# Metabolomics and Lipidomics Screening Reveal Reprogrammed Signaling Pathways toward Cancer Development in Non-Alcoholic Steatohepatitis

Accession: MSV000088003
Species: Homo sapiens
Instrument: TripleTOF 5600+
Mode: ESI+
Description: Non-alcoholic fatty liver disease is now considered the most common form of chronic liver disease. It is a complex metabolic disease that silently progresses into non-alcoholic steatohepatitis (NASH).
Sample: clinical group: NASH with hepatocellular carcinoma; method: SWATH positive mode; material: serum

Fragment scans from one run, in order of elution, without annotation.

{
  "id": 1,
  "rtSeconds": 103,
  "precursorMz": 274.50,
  "peaks": [[80.948, 72], [82.945, 28], [90.977, 18], [96.922, 9], [104.993, 8], [135.003, 60], [138.906, 10], [140.068, 21], [144.102, 7], [149.024, 63], [150.023, 13], [154.970, 16], [158.964, 8], [160.035, 35], [162.051, 49], [165.014, 11], [166.085, 14], [174.015, 12], [191.040, 8], [203.054, 100], [204.056, 11], [206.894, 8], [216.923, 15], [218.920, 6], [220.067, 7], [225.037, 11], [226.953, 10], [258.981, 6]]
}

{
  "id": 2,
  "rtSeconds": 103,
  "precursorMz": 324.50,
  "peaks": [[80.948, 60], [82.945, 20], [90.976, 15], [135.002, 97], [136.047, 20], [138.906, 11], [140.067, 10], [150.974, 13], [154.969, 26], [160.033, 35], [162.050, 51], [164.921, 19], [166.084, 18], [174.012, 20], [187.058, 12], [191.040, 37], [194.961, 21], [196.865, 9], [203.052, 100], [204.057, 12], [206.893, 12], [208.890, 9], [216.921, 30], [218.919, 10], [219.078, 10], [220.065, 9], [280.960, 18], [301.137, 10]]
}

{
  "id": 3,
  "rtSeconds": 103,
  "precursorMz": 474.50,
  "peaks": [[80.948, 33], [135.004, 100], [150.978, 20], [158.964, 19], [160.035, 44], [162.051, 67], [191.041, 50], [196.866, 39], [198.863, 37], [203.053, 27], [206.893, 32], [216.924, 95], [218.921, 37], [226.951, 58], [232.896, 22], [252.915, 23], [254.824, 41], [256.823, 47], [258.820, 24], [260.949, 23], [270.979, 44], [280.963, 39], [314.781, 28], [338.922, 39], [340.923, 23], [341.019, 35], [429.091, 23], [445.121, 32]]
}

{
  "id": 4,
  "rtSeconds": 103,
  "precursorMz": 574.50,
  "peaks": [[135.002, 100], [150.977, 22], [160.034, 38], [162.049, 52], [191.040, 62], [196.864, 20], [198.861, 25], [203.051, 34], [206.893, 23], [207.016, 20], [216.923, 58], [218.918, 20], [220.067, 28], [226.951, 38], [254.823, 27], [256.820, 54], [258.816, 23], [260.948, 39], [270.977, 40], [310.873, 22], [335.922, 20], [337.917, 19], [338.921, 52], [340.919, 19], [342.058, 27], [374.739, 20], [454.843, 21], [456.841, 26]]
}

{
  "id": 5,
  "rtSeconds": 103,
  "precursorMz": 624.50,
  "peaks": [[135.002, 100], [160.033, 46], [162.049, 60], [191.039, 69], [198.859, 26], [203.051, 58], [216.922, 66], [220.067, 26], [226.950, 47], [232.896, 26], [254.824, 59], [256.820, 66], [258.820, 31], [260.947, 31], [270.979, 72], [308.879, 25], [310.875, 33], [315.003, 26], [338.916, 66], [355.069, 39], [396.884, 32], [430.696, 32], [432.697, 37], [454.836, 38], [456.833, 33], [504.823, 26], [610.184, 46], [611.179, 34]]
}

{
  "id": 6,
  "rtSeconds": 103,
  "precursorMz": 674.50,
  "peaks": [[135.004, 87], [160.035, 33], [162.051, 49], [191.041, 81], [203.053, 100], [216.923, 76], [219.084, 27], [220.067, 29], [226.952, 42], [254.827, 51], [256.821, 65], [258.815, 28], [260.950, 29], [270.982, 79], [306.970, 30], [308.881, 33], [310.878, 31], [315.009, 31], [338.919, 44], [342.062, 32], [372.737, 31], [436.816, 34], [454.838, 47], [456.840, 32], [488.654, 44], [490.657, 30], [572.760, 44], [574.751, 30]]
}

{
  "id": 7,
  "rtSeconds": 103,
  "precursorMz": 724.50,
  "peaks": [[135.004, 31], [160.035, 13], [162.052, 16], [191.041, 27], [203.054, 100], [216.925, 22], [219.027, 32], [226.953, 14], [260.949, 18], [270.980, 34], [310.878, 17], [342.054, 15], [383.119, 24], [430.701, 15], [432.699, 14], [530.772, 13], [538.799, 13], [546.829, 13], [593.897, 13], [598.771, 15], [654.727, 13], [702.748, 14], [704.669, 15], [708.811, 19], [710.768, 13], [716.665, 13], [720.669, 13], [722.704, 13]]
}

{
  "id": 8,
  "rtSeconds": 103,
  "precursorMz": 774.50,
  "peaks": [[135.002, 26], [191.039, 24], [203.053, 100], [219.027, 23], [256.822, 26], [270.977, 30], [430.695, 39], [432.694, 34], [488.655, 38], [490.656, 31], [546.616, 35], [548.611, 37], [550.609, 37], [604.571, 29], [606.571, 51], [608.566, 41], [610.566, 24], [622.556, 21], [662.527, 26], [664.528, 46], [666.525, 39], [668.528, 35], [670.518, 23], [680.498, 22], [722.486, 25], [724.493, 35], [726.489, 37], [768.746, 29]]
}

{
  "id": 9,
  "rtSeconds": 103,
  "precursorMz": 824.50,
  "peaks": [[135.003, 41], [191.043, 43], [203.055, 100], [216.923, 28], [219.026, 33], [270.979, 37], [383.118, 54], [432.698, 27], [488.656, 33], [548.620, 34], [604.577, 35], [606.579, 35], [608.570, 28], [630.739, 33], [664.521, 38], [666.534, 33], [688.748, 30], [716.706, 28], [722.494, 34], [724.487, 38], [765.734, 27], [778.450, 31], [780.444, 38], [782.448, 42], [784.440, 33], [788.429, 27], [808.585, 32], [814.695, 42]]
}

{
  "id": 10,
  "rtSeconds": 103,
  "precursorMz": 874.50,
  "peaks": [[135.002, 59], [191.040, 57], [203.053, 70], [270.978, 42], [780.438, 93], [782.440, 100], [784.440, 49], [798.418, 52], [800.418, 43], [851.745, 49], [852.659, 42], [854.593, 51], [856.523, 59], [856.656, 77], [857.755, 48], [858.679, 47], [859.548, 67], [861.542, 62], [861.685, 56], [862.719, 57], [863.531, 45], [864.543, 67], [865.702, 51], [866.586, 64], [868.593, 47], [868.715, 44], [870.736, 53], [872.706, 48]]
}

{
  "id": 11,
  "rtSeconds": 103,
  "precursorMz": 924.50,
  "peaks": [[135.001, 66], [191.040, 68], [203.051, 74], [730.629, 56], [744.731, 56], [750.629, 53], [784.437, 72], [786.441, 69], [794.430, 59], [796.417, 81], [798.397, 53], [800.407, 61], [802.399, 52], [806.599, 62], [814.704, 60], [836.495, 64], [866.538, 73], [900.614, 66], [903.669, 56], [906.548, 100], [908.673, 65], [910.616, 64], [911.585, 55], [912.632, 71], [913.791, 56], [914.664, 63], [916.639, 79], [918.677, 55]]
}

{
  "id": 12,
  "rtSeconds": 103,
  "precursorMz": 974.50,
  "peaks": [[135.002, 31], [203.052, 32], [778.434, 36], [780.445, 79], [782.439, 100], [782.671, 29], [784.429, 69], [786.440, 52], [794.443, 30], [796.420, 39], [798.418, 50], [800.419, 47], [844.565, 29], [852.474, 31], [861.557, 33], [883.713, 30], [910.672, 33], [952.656, 37], [953.644, 33], [954.641, 41], [956.340, 42], [956.596, 36], [958.315, 39], [958.588, 51], [962.676, 39], [969.649, 31], [970.679, 43], [972.272, 34]]
}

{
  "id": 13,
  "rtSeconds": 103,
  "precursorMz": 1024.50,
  "peaks": [[778.453, 40], [780.445, 75], [782.442, 100], [784.432, 55], [786.436, 33], [796.417, 36], [798.405, 41], [800.430, 43], [832.738, 26], [888.553, 28], [920.573, 29], [969.676, 25], [980.679, 30], [1000.652, 31], [1001.089, 30], [1001.624, 26], [1002.581, 33], [1004.459, 26], [1008.587, 27], [1011.500, 26], [1012.249, 27], [1012.632, 43], [1013.614, 27], [1014.573, 47], [1019.693, 30], [1020.582, 29], [1021.689, 44], [1022.620, 32]]
}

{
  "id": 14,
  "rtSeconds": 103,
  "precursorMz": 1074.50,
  "peaks": [[203.054, 63], [780.438, 99], [784.434, 82], [804.593, 67], [888.571, 64], [954.610, 64], [967.552, 77], [1002.679, 66], [1050.620, 69], [1052.439, 68], [1053.605, 71], [1053.761, 63], [1054.550, 64], [1055.515, 61], [1057.571, 100], [1058.226, 67], [1058.493, 80], [1059.621, 80], [1060.668, 92], [1064.447, 77], [1066.444, 61], [1067.333, 80], [1067.495, 68], [1068.536, 68], [1070.089, 77], [1070.429, 68], [1072.695, 70], [1074.501, 67]]
}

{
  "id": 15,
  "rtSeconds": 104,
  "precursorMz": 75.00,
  "peaks": [[55.053, 7], [56.049, 5], [57.055, 3], [58.064, 14], [59.059, 56], [59.861, 3], [60.043, 100], [61.039, 33], [62.048, 3], [69.040, 2], [70.063, 8], [72.079, 5]]
}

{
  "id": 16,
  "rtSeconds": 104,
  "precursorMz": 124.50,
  "peaks": [[55.053, 15], [56.049, 12], [57.056, 5], [58.064, 79], [59.071, 41], [60.043, 32], [60.079, 6], [61.039, 9], [70.064, 61], [71.067, 8], [72.080, 32], [80.945, 12], [82.025, 6], [82.943, 4], [83.058, 7], [84.043, 17], [84.080, 27], [86.068, 5], [90.975, 3], [96.074, 4], [98.095, 4], [102.054, 5], [104.105, 10], [114.065, 20], [115.066, 3], [116.069, 10], [118.084, 100], [119.088, 9]]
}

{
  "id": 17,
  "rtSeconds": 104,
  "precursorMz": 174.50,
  "peaks": [[58.066, 10], [59.063, 25], [60.081, 14], [70.066, 45], [80.948, 28], [82.945, 10], [84.044, 10], [84.081, 10], [85.029, 16], [90.977, 9], [102.093, 8], [103.040, 16], [116.071, 8], [118.086, 100], [119.088, 8], [130.050, 9], [130.088, 11], [135.002, 11], [143.116, 8], [145.049, 6], [157.096, 30], [158.098, 7], [160.096, 6], [162.112, 76], [163.059, 7], [163.116, 9], [166.084, 17], [171.074, 8]]
}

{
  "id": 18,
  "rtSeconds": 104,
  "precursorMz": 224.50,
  "peaks": [[70.066, 4], [80.948, 24], [82.945, 8], [84.082, 3], [90.977, 16], [96.921, 3], [114.067, 3], [118.087, 4], [135.003, 15], [142.085, 3], [144.103, 100], [145.106, 12], [149.024, 4], [157.099, 4], [158.965, 6], [160.036, 5], [162.051, 11], [164.920, 3], [174.015, 4], [177.059, 3], [187.059, 11], [191.042, 7], [203.053, 72], [204.057, 13], [205.161, 10], [215.018, 5], [219.174, 3], [220.180, 4]]
}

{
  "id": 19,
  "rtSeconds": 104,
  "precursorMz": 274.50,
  "peaks": [[80.948, 82], [82.945, 24], [90.977, 20], [96.922, 8], [104.993, 10], [135.004, 76], [138.908, 12], [140.069, 34], [140.903, 8], [149.024, 56], [150.024, 13], [154.969, 20], [158.966, 13], [160.035, 33], [162.050, 58], [164.925, 9], [165.015, 12], [166.084, 26], [174.014, 12], [191.039, 11], [196.866, 7], [198.863, 9], [203.053, 100], [204.057, 9], [206.894, 10], [216.923, 18], [225.035, 12], [226.952, 17]]
}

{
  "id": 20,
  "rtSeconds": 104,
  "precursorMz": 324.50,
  "peaks": [[80.946, 54], [82.943, 18], [90.974, 10], [96.920, 10], [135.001, 100], [136.046, 16], [138.905, 11], [140.067, 9], [150.974, 7], [154.967, 22], [158.964, 8], [160.033, 25], [162.049, 42], [164.920, 14], [166.083, 14], [174.013, 14], [191.039, 34], [194.959, 16], [196.863, 10], [198.861, 8], [203.050, 86], [206.891, 10], [216.920, 30], [218.917, 11], [220.064, 7], [260.946, 8], [280.957, 16], [301.136, 8]]
}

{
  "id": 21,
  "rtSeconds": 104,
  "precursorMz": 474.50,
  "peaks": [[80.946, 28], [135.003, 100], [158.965, 18], [160.034, 40], [162.050, 58], [191.039, 40], [196.866, 26], [198.862, 26], [206.893, 21], [216.922, 79], [218.919, 23], [226.951, 49], [232.893, 19], [254.824, 36], [256.821, 47], [258.816, 23], [260.948, 20], [270.976, 41], [280.962, 23], [312.779, 19], [314.777, 27], [338.921, 49], [341.018, 29], [342.050, 32], [352.894, 21], [429.087, 20], [445.116, 31], [454.839, 19]]
}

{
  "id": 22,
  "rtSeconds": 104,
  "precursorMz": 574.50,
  "peaks": [[135.001, 100], [150.977, 25], [160.033, 36], [162.049, 60], [191.040, 55], [196.863, 28], [198.861, 23], [203.052, 60], [206.892, 18], [208.887, 18], [216.922, 54], [226.951, 31], [250.917, 18], [252.918, 18], [254.821, 39], [256.818, 58], [258.816, 26], [260.948, 33], [270.975, 44], [280.963, 21], [308.877, 20], [338.920, 45], [340.914, 27], [342.058, 23], [362.931, 20], [372.739, 23], [454.856, 22], [456.836, 21]]
}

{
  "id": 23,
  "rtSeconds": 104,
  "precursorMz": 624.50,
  "peaks": [[135.004, 84], [150.978, 25], [160.036, 28], [162.051, 44], [191.043, 66], [203.054, 100], [216.924, 62], [219.028, 26], [226.954, 44], [254.823, 49], [256.823, 58], [258.819, 32], [260.952, 38], [270.979, 66], [308.885, 29], [315.007, 28], [338.922, 52], [355.073, 31], [372.737, 30], [396.884, 34], [430.700, 42], [432.690, 31], [434.690, 24], [454.835, 34], [456.841, 30], [610.180, 70], [611.191, 32], [612.191, 30]]
}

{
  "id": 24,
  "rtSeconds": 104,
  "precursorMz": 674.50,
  "peaks": [[135.003, 100], [150.977, 37], [160.035, 46], [162.050, 45], [191.042, 76], [203.054, 80], [216.924, 56], [219.024, 31], [220.069, 35], [226.952, 40], [254.825, 38], [256.822, 51], [258.819, 35], [260.948, 38], [270.979, 74], [308.874, 29], [310.879, 35], [315.006, 37], [338.917, 32], [342.056, 41], [372.741, 31], [454.834, 30], [456.847, 50], [488.657, 57], [492.650, 37], [546.611, 34], [656.725, 34], [666.744, 37]]
}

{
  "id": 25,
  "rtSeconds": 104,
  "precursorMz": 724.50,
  "peaks": [[135.003, 100], [160.037, 26], [162.051, 42], [191.042, 63], [203.054, 96], [216.924, 71], [219.028, 40], [220.067, 27], [226.951, 39], [260.950, 36], [270.979, 81], [308.881, 45], [315.003, 32], [430.701, 34], [464.927, 26], [496.803, 29], [572.769, 41], [596.769, 31], [605.822, 26], [702.860, 31], [711.780, 33], [712.685, 32], [712.827, 29], [714.688, 26], [715.690, 29], [718.802, 29], [720.709, 27], [722.696, 38]]
}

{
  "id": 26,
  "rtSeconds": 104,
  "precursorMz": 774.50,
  "peaks": [[135.001, 51], [191.040, 39], [203.052, 68], [256.820, 38], [270.977, 40], [430.693, 54], [432.695, 49], [488.655, 54], [546.613, 57], [548.607, 59], [550.608, 38], [604.573, 51], [606.569, 94], [608.566, 76], [610.565, 44], [662.536, 43], [664.519, 100], [666.523, 73], [668.516, 54], [680.514, 32], [722.482, 58], [724.488, 61], [726.475, 37], [738.464, 36], [750.769, 36], [756.717, 34], [762.603, 34], [766.749, 33]]
}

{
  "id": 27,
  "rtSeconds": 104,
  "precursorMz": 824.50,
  "peaks": [[135.002, 51], [191.039, 60], [203.052, 100], [270.978, 50], [315.003, 33], [480.844, 28], [488.661, 34], [490.651, 40], [550.608, 34], [604.577, 30], [606.567, 36], [608.574, 31], [630.734, 29], [664.531, 59], [666.531, 36], [740.764, 29], [780.445, 60], [782.446, 51], [784.436, 54], [788.452, 28], [802.403, 46], [805.754, 42], [806.588, 31], [807.733, 29], [809.751, 37], [817.776, 32], [820.571, 36], [822.696, 30]]
}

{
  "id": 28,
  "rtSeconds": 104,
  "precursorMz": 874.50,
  "peaks": [[135.003, 58], [191.040, 58], [203.051, 67], [270.975, 39], [548.608, 38], [748.677, 46], [778.440, 49], [780.439, 87], [782.441, 100], [784.433, 36], [796.417, 41], [798.425, 36], [800.405, 36], [808.617, 38], [834.503, 41], [855.552, 40], [856.645, 47], [858.611, 52], [860.571, 49], [861.549, 40], [861.688, 46], [862.534, 41], [863.558, 47], [864.752, 41], [867.650, 42], [869.757, 39], [870.478, 38], [872.709, 59]]
}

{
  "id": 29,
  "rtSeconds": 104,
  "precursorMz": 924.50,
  "peaks": [[191.040, 39], [203.055, 58], [772.614, 37], [782.453, 38], [784.439, 43], [786.451, 46], [795.706, 51], [796.425, 43], [800.426, 81], [834.518, 43], [864.564, 48], [891.609, 37], [900.598, 51], [902.693, 100], [903.635, 43], [904.599, 44], [905.650, 46], [906.613, 39], [907.579, 44], [911.613, 42], [912.551, 41], [913.636, 40], [914.581, 50], [915.631, 46], [918.581, 41], [918.674, 38], [920.507, 37], [920.689, 38]]
}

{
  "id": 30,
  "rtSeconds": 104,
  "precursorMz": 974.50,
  "peaks": [[203.052, 40], [778.459, 36], [780.450, 60], [782.437, 100], [784.441, 54], [786.447, 32], [788.441, 29], [796.418, 52], [798.417, 54], [800.415, 29], [824.677, 29], [856.704, 30], [861.699, 35], [952.484, 31], [952.619, 29], [953.801, 36], [954.320, 30], [954.643, 41], [955.771, 29], [956.333, 33], [958.312, 48], [958.595, 37], [958.742, 39], [960.630, 60], [964.648, 40], [966.684, 43], [967.662, 36], [972.560, 33]]
}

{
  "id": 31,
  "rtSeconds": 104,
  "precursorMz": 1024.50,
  "peaks": [[203.053, 28], [778.445, 33], [780.443, 68], [782.443, 100], [784.448, 58], [786.443, 54], [798.418, 24], [836.497, 33], [840.514, 26], [890.535, 24], [898.630, 24], [906.650, 26], [925.706, 25], [946.601, 26], [982.453, 39], [1002.597, 36], [1002.734, 24], [1004.409, 26], [1005.671, 48], [1006.623, 50], [1010.653, 32], [1013.706, 34], [1014.674, 32], [1016.297, 36], [1017.673, 25], [1019.614, 27], [1021.603, 37], [1022.625, 30]]
}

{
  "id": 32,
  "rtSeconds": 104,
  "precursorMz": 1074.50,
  "peaks": [[203.051, 100], [383.121, 51], [780.428, 76], [782.435, 74], [784.437, 57], [796.439, 55], [800.424, 65], [834.511, 50], [848.496, 52], [859.523, 52], [885.764, 44], [903.655, 54], [919.580, 46], [949.626, 53], [955.166, 43], [973.548, 50], [980.456, 49], [1038.429, 61], [1052.571, 59], [1054.483, 65], [1054.619, 56], [1057.548, 52], [1059.596, 59], [1062.436, 64], [1064.401, 57], [1064.673, 59], [1070.551, 47], [1072.492, 50]]
}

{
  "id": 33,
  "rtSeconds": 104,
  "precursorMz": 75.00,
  "peaks": [[55.053, 7], [56.048, 5], [57.056, 5], [58.064, 16], [59.059, 58], [59.861, 3], [60.043, 100], [61.039, 36], [70.063, 10], [72.078, 3]]
}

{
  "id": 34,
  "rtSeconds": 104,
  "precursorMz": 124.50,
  "peaks": [[55.053, 19], [56.049, 13], [57.057, 7], [58.064, 93], [59.071, 42], [60.043, 44], [60.078, 5], [61.039, 13], [68.049, 4], [70.064, 66], [71.066, 4], [72.079, 29], [80.946, 11], [82.024, 7], [82.945, 4], [83.059, 7], [84.043, 7], [84.080, 30], [86.068, 5], [90.974, 5], [98.095, 3], [102.054, 5], [104.106, 8], [114.065, 20], [115.068, 4], [116.069, 10], [118.085, 100], [119.088, 10]]
}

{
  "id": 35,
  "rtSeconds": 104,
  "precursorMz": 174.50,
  "peaks": [[58.065, 11], [59.062, 17], [60.081, 11], [70.065, 36], [80.948, 27], [82.945, 9], [84.045, 6], [84.081, 10], [85.029, 16], [90.977, 11], [103.039, 17], [110.072, 7], [116.071, 9], [118.087, 100], [119.089, 9], [130.051, 6], [130.087, 12], [135.003, 13], [140.071, 5], [143.119, 9], [145.050, 5], [157.097, 28], [160.098, 7], [162.053, 5], [162.113, 74], [163.116, 7], [166.084, 16], [171.077, 6]]
}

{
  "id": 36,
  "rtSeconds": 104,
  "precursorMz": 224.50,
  "peaks": [[70.064, 5], [80.948, 23], [82.944, 10], [90.976, 17], [96.922, 4], [114.065, 3], [118.086, 3], [129.067, 3], [135.003, 15], [144.102, 100], [145.105, 12], [149.023, 5], [150.019, 3], [157.097, 4], [158.965, 7], [160.035, 3], [162.051, 11], [174.015, 5], [177.061, 3], [187.058, 8], [191.040, 6], [203.053, 70], [204.055, 12], [205.059, 3], [205.159, 9], [215.016, 6], [219.173, 4], [220.181, 4]]
}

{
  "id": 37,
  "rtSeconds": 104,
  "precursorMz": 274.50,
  "peaks": [[80.948, 80], [82.945, 26], [90.977, 20], [96.922, 11], [104.993, 9], [135.002, 73], [138.906, 7], [140.067, 16], [149.023, 80], [150.022, 16], [154.968, 17], [158.964, 10], [160.034, 26], [162.050, 54], [164.029, 7], [164.921, 10], [165.013, 11], [166.082, 11], [174.013, 12], [191.039, 8], [203.052, 100], [204.055, 10], [216.923, 16], [218.919, 10], [219.081, 9], [225.035, 12], [226.952, 13], [258.978, 8]]
}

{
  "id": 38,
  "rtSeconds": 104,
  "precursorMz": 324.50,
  "peaks": [[80.946, 52], [82.943, 17], [90.976, 9], [96.920, 7], [135.002, 100], [136.049, 15], [138.906, 10], [150.975, 8], [154.969, 18], [160.035, 29], [162.050, 39], [164.921, 10], [166.085, 10], [174.013, 12], [191.041, 34], [194.962, 16], [196.864, 11], [198.861, 11], [203.052, 94], [204.054, 10], [206.893, 10], [208.892, 8], [216.923, 28], [218.921, 13], [258.978, 9], [260.950, 9], [280.963, 20], [301.139, 9]]
}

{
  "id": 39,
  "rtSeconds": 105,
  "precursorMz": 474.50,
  "peaks": [[80.947, 29], [135.003, 100], [150.976, 18], [158.963, 16], [160.035, 27], [162.050, 47], [191.039, 43], [196.865, 24], [198.863, 28], [206.893, 18], [216.923, 66], [218.920, 18], [226.952, 41], [232.898, 15], [250.921, 14], [252.919, 14], [254.824, 29], [256.820, 40], [258.819, 21], [260.946, 18], [270.980, 33], [280.963, 24], [314.779, 20], [338.920, 39], [341.018, 26], [352.898, 14], [429.091, 23], [445.118, 29]]
}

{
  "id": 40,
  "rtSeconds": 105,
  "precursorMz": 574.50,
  "peaks": [[135.001, 100], [150.975, 24], [160.032, 29], [162.049, 44], [191.038, 40], [196.863, 17], [203.051, 25], [206.893, 16], [216.921, 48], [218.919, 18], [220.064, 19], [226.949, 33], [232.894, 17], [250.918, 18], [254.823, 31], [256.819, 36], [258.815, 21], [260.945, 40], [270.974, 51], [308.877, 17], [315.000, 21], [332.017, 16], [338.918, 54], [340.913, 18], [342.055, 24], [372.737, 18], [456.843, 23], [480.831, 17]]
}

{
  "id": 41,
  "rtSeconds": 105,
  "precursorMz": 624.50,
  "peaks": [[135.002, 100], [160.034, 28], [162.051, 40], [191.039, 51], [196.865, 26], [198.861, 24], [203.052, 73], [216.922, 60], [226.950, 48], [252.919, 24], [254.824, 44], [256.821, 60], [258.816, 30], [260.949, 37], [270.977, 75], [304.975, 24], [310.875, 33], [315.003, 37], [338.921, 44], [355.065, 53], [396.883, 29], [398.870, 27], [430.694, 42], [432.692, 35], [572.744, 31], [610.177, 65], [611.182, 40], [612.188, 28]]
}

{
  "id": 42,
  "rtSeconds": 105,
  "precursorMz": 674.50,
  "peaks": [[135.002, 100], [150.976, 25], [160.035, 25], [162.050, 40], [191.040, 58], [203.053, 70], [216.923, 57], [219.026, 25], [226.950, 31], [254.824, 37], [256.820, 48], [260.950, 27], [270.976, 59], [304.974, 32], [308.876, 32], [315.004, 35], [342.054, 26], [372.734, 29], [374.736, 24], [420.883, 23], [426.795, 28], [430.695, 27], [456.844, 35], [488.656, 28], [490.654, 38], [534.906, 25], [538.806, 27], [656.731, 27]]
}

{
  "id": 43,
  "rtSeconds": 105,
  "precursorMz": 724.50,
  "peaks": [[135.002, 66], [150.975, 23], [162.050, 28], [191.040, 54], [203.053, 100], [216.922, 38], [219.026, 32], [220.068, 20], [226.950, 32], [232.897, 20], [256.820, 22], [260.946, 27], [270.976, 58], [304.972, 21], [310.877, 21], [315.003, 23], [332.022, 20], [342.056, 20], [456.838, 19], [482.825, 22], [514.787, 25], [548.613, 22], [570.754, 22], [588.728, 21], [594.766, 22], [656.713, 19], [702.666, 25], [717.780, 23]]
}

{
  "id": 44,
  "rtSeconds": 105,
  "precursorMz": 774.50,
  "peaks": [[135.002, 50], [191.039, 35], [203.051, 68], [216.921, 31], [254.824, 31], [256.818, 32], [270.975, 41], [372.740, 33], [430.691, 53], [432.690, 59], [546.608, 65], [548.604, 71], [550.605, 48], [564.576, 28], [604.557, 62], [606.563, 100], [608.561, 67], [610.564, 34], [662.523, 47], [664.529, 83], [666.522, 72], [668.526, 51], [678.512, 31], [680.503, 29], [722.477, 48], [724.480, 70], [726.466, 43], [760.623, 38]]
}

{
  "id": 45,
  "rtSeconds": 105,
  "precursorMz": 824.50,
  "peaks": [[135.002, 53], [191.040, 37], [203.051, 100], [216.922, 32], [219.027, 34], [270.976, 40], [488.654, 34], [512.776, 29], [548.609, 38], [550.600, 38], [604.568, 33], [606.570, 28], [608.568, 34], [662.525, 28], [664.524, 28], [666.527, 58], [676.805, 28], [712.695, 28], [724.479, 41], [778.434, 38], [780.451, 45], [782.445, 64], [784.434, 39], [786.448, 28], [802.400, 32], [805.751, 30], [806.624, 40], [812.756, 32]]
}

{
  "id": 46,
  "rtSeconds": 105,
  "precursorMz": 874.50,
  "peaks": [[135.002, 80], [203.051, 92], [270.977, 53], [596.772, 49], [664.522, 59], [714.685, 42], [778.430, 49], [780.446, 75], [782.442, 100], [784.448, 66], [786.449, 46], [805.704, 52], [830.695, 42], [853.750, 42], [854.575, 62], [855.721, 55], [856.598, 46], [857.645, 52], [858.712, 57], [860.681, 69], [861.529, 42], [861.743, 42], [862.682, 73], [864.589, 62], [865.660, 42], [868.686, 66], [870.728, 61], [872.545, 41]]
}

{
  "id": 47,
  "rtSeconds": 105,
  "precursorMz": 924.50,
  "peaks": [[135.002, 67], [191.040, 76], [203.052, 93], [365.107, 54], [606.556, 54], [782.441, 74], [782.641, 62], [784.439, 82], [786.446, 60], [788.448, 62], [796.423, 82], [798.416, 78], [802.404, 58], [828.698, 56], [864.559, 56], [872.618, 56], [902.543, 63], [902.707, 71], [904.539, 64], [904.696, 75], [905.641, 56], [906.621, 63], [908.543, 56], [910.638, 100], [912.559, 56], [916.650, 55], [917.589, 62], [918.644, 94]]
}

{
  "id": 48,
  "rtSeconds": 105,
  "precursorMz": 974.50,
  "peaks": [[203.052, 92], [219.027, 39], [383.118, 39], [776.645, 37], [778.453, 50], [780.446, 82], [782.439, 73], [784.446, 100], [786.438, 42], [796.426, 41], [798.425, 74], [800.421, 53], [804.784, 34], [838.506, 38], [850.497, 46], [862.589, 35], [875.540, 39], [904.514, 46], [908.759, 34], [922.576, 40], [932.726, 39], [950.693, 48], [954.317, 40], [954.686, 38], [957.616, 42], [958.722, 39], [960.314, 56], [968.594, 51]]
}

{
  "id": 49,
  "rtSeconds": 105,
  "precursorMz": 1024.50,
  "peaks": [[191.038, 22], [203.053, 30], [712.691, 23], [778.442, 34], [780.442, 73], [782.438, 100], [784.430, 79], [786.433, 33], [788.425, 25], [796.423, 40], [798.415, 41], [800.420, 36], [802.397, 25], [826.653, 25], [867.545, 22], [869.712, 29], [888.547, 26], [896.547, 22], [909.159, 22], [920.619, 29], [991.677, 22], [1001.660, 23], [1002.664, 35], [1004.740, 28], [1010.725, 30], [1013.592, 22], [1018.595, 21], [1022.701, 23]]
}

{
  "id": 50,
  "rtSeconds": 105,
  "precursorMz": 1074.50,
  "peaks": [[203.051, 96], [219.026, 59], [782.439, 100], [784.452, 79], [798.403, 79], [800.406, 76], [905.719, 60], [915.611, 60], [925.580, 60], [933.543, 57], [974.285, 73], [1036.421, 71], [1040.403, 56], [1051.642, 78], [1052.611, 91], [1054.497, 66], [1058.563, 65], [1060.424, 74], [1060.580, 65], [1063.318, 57], [1064.423, 78], [1064.675, 61], [1066.517, 74], [1067.584, 72], [1068.435, 80], [1068.601, 65], [1069.618, 61], [1070.432, 57]]
}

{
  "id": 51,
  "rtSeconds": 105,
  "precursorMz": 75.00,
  "peaks": [[55.055, 2], [56.049, 2], [57.057, 2], [58.063, 12], [58.879, 2], [59.060, 46], [60.043, 100], [61.040, 26], [62.038, 2], [70.064, 4]]
}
